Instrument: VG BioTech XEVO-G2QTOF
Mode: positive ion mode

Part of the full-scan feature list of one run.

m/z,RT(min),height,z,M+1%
223.985,9.30,3.7e2,1,14
186.981,9.32,4.5e2,-,-
110.019,9.32,3.5e2,-,-
284.910,9.32,3.5e2,-,-
140.993,9.32,3.0e2,-,-
326.378,9.33,3.8e2,-,-
279.234,9.37,3.0e2,-,-
267.172,9.38,3.1e2,-,-
190.958,9.38,3.7e2,-,-
113.017,9.40,4.7e2,-,-
112.516,9.40,3.2e2,-,-
186.982,9.41,5.2e2,-,-
112.519,9.41,4.4e2,-,-
141.983,9.42,5.6e2,-,-
90.502,9.43,5.1e2,-,-
140.996,9.44,3.8e2,-,-
186.980,9.46,4.2e2,-,-
140.994,9.47,3.7e2,-,-
223.990,9.47,4.2e2,-,-
131.534,9.47,3.2e2,-,-
186.983,9.47,4.5e2,-,-
158.962,9.48,3.1e2,-,-
158.960,9.50,3.7e2,-,-
140.997,9.50,3.6e2,-,-
255.233,9.50,3.2e2,-,-
147.930,9.51,3.4e2,-,-
156.991,9.54,3.8e2,-,-
186.981,9.54,5.2e2,1,17
223.993,9.54,3.8e2,-,-
284.912,9.55,3.1e2,-,-
255.229,9.55,4.0e2,1,17
255.234,9.55,3.3e2,-,-
147.931,9.55,3.1e2,-,-
111.521,9.55,8.3e2,-,-
112.519,9.56,4.8e2,-,-
141.983,9.56,5.9e2,-,-
354.414,9.57,4.9e2,-,-
279.233,9.57,3.4e2,-,-
131.533,9.59,3.1e2,-,-
223.988,9.60,3.6e2,-,-
221.975,9.61,3.3e2,-,-
141.983,9.62,4.9e2,-,-
90.509,9.63,5.0e2,-,-
186.981,9.63,4.9e2,-,-
131.533,9.63,3.8e2,-,-
255.231,9.65,4.9e2,-,-
186.980,9.66,4.5e2,-,-
113.019,9.67,3.2e2,-,-
91.504,9.68,4.5e2,-,-
186.983,9.68,5.6e2,-,-
141.985,9.69,4.5e2,-,-
255.234,9.69,4.6e2,-,-
112.519,9.69,4.2e2,-,-
188.961,9.70,3.2e2,-,-
140.994,9.71,5.0e2,-,-
140.998,9.71,4.7e2,-,-
354.406,9.71,3.8e2,-,-
255.233,9.72,4.2e2,-,-
223.989,9.73,3.7e2,-,-
140.996,9.74,3.5e2,-,-
255.230,9.75,4.0e2,1,30
91.505,9.75,4.3e2,-,-
255.234,9.75,4.4e2,-,-
147.932,9.76,3.3e2,-,-
281.248,9.76,3.2e2,-,-
255.231,9.77,4.7e2,-,-
140.996,9.80,3.2e2,-,-
141.984,9.81,5.8e2,-,-
255.227,9.82,5.5e2,-,-
131.534,9.82,3.6e2,-,-
221.972,9.83,3.4e2,-,-
284.910,9.84,3.2e2,-,-
113.017,9.86,5.0e2,-,-
131.534,9.86,3.4e2,-,-
91.503,9.87,3.4e2,-,-
140.994,9.87,4.4e2,-,-
223.988,9.89,4.9e2,-,-
182.962,9.89,3.3e2,-,-
112.519,9.90,5.2e2,-,-
255.232,9.90,3.6e2,1,30
221.971,9.91,3.2e2,-,-
90.506,9.91,8.5e2,-,-
279.233,9.92,3.3e2,-,-
147.930,9.92,3.1e2,-,-
140.992,9.93,3.1e2,-,-
186.984,9.94,4.0e2,-,-
141.982,9.94,5.8e2,-,-
112.517,9.96,3.7e2,-,-
221.969,9.96,3.1e2,-,-
186.979,9.96,5.8e2,-,-
91.503,9.97,3.2e2,-,-
149.929,9.98,3.2e2,-,-
140.996,9.99,3.1e2,-,-
255.227,10.00,3.3e2,-,-
284.911,10.00,3.0e2,-,-
223.985,10.01,3.0e2,-,-
223.988,10.01,5.2e2,-,-
255.235,10.02,3.2e2,-,-
90.501,10.02,3.2e2,-,-
255.232,10.03,3.9e2,-,-
112.521,10.04,4.7e2,-,-
190.956,10.04,3.3e2,-,-
113.016,10.05,5.6e2,-,-
156.993,10.05,3.0e2,-,-
186.981,10.05,5.9e2,1,20
186.983,10.06,5.4e2,1,22
221.972,10.07,3.1e2,-,-
188.957,10.08,3.4e2,-,-
283.265,10.08,3.1e2,-,-
91.503,10.09,4.5e2,-,-
279.158,10.11,5.7e2,-,-
186.982,10.11,5.1e2,-,-
186.975,10.11,3.1e2,-,-
149.930,10.11,3.3e2,-,-
131.533,10.12,4.1e2,-,-
284.910,10.12,3.8e2,-,-
112.519,10.13,5.0e2,-,-
223.988,10.13,5.6e2,-,-
129.515,10.14,3.2e2,-,-
221.973,10.15,4.4e2,-,-
283.266,10.15,4.2e2,1,31
182.959,10.15,4.0e2,-,-
113.016,10.15,6.6e2,-,-
110.019,10.16,3.3e2,-,-
283.262,10.16,5.2e2,-,-
182.962,10.16,3.3e2,-,-
182.963,10.17,3.0e2,-,-
188.957,10.18,3.4e2,-,-
147.930,10.18,3.0e2,-,-
112.519,10.19,6.0e2,-,-
223.987,10.19,4.3e2,-,-
186.981,10.19,5.9e2,-,-
223.989,10.19,4.2e2,-,-
140.995,10.19,4.1e2,-,-
223.992,10.21,4.0e2,-,-
221.970,10.22,3.8e2,-,-
91.505,10.22,3.8e2,-,-
112.518,10.23,5.8e2,-,-
149.023,10.23,4.3e2,-,-
182.963,10.24,3.4e2,-,-
131.533,10.24,4.5e2,-,-
188.958,10.25,3.4e2,-,-
186.984,10.25,6.0e2,-,-
283.263,10.26,8.0e2,-,-
111.524,10.26,4.7e2,-,-
182.960,10.27,3.4e2,-,-
283.263,10.29,8.1e2,-,-
223.990,10.29,5.1e2,-,-
141.985,10.29,4.5e2,-,-
223.987,10.30,5.4e2,-,-
221.972,10.31,3.6e2,-,-
284.911,10.31,3.5e2,-,-
112.521,10.31,3.8e2,-,-
182.962,10.31,3.9e2,-,-
156.988,10.32,4.2e2,-,-
223.986,10.33,6.4e2,-,-
112.518,10.33,5.2e2,-,-
186.978,10.33,4.8e2,-,-
91.505,10.33,4.0e2,-,-
156.992,10.34,3.0e2,-,-
188.959,10.34,3.7e2,-,-
223.989,10.35,6.1e2,-,-
284.910,10.35,5.0e2,-,-
140.995,10.36,4.0e2,-,-
171.146,10.36,3.3e2,-,-
141.982,10.36,5.8e2,-,-
182.963,10.37,3.7e2,-,-
91.506,10.37,3.5e2,-,-
188.958,10.38,4.1e2,-,-
223.989,10.39,6.0e2,-,-
186.981,10.41,6.2e2,-,-
283.262,10.41,7.7e2,-,-
101.071,10.41,3.9e2,-,-
112.520,10.42,4.7e2,-,-
255.227,10.44,3.1e2,-,-
113.017,10.44,5.9e2,-,-
223.989,10.45,5.0e2,-,-
281.248,10.45,3.2e2,-,-
284.910,10.45,4.4e2,1,17
439.192,10.46,3.3e2,-,-
188.955,10.46,3.1e2,-,-
301.215,10.46,7.0e2,-,-
186.981,10.46,6.5e2,-,-
173.134,10.47,7.3e2,-,-
173.132,10.47,6.7e2,-,-
439.199,10.48,3.3e2,-,-
112.517,10.48,4.5e2,-,-
182.963,10.49,4.8e2,-,-
147.930,10.49,3.1e2,-,-
301.217,10.49,6.0e2,-,-
439.188,10.49,3.2e2,-,-
284.908,10.50,4.8e2,1,23
112.520,10.50,4.5e2,-,-
255.207,10.50,3.8e2,-,-
111.523,10.50,6.4e2,-,-
90.503,10.51,4.0e2,-,-
91.504,10.53,3.6e2,-,-
223.983,10.53,3.9e2,-,-
283.261,10.53,6.7e2,-,-
182.962,10.53,3.7e2,-,-
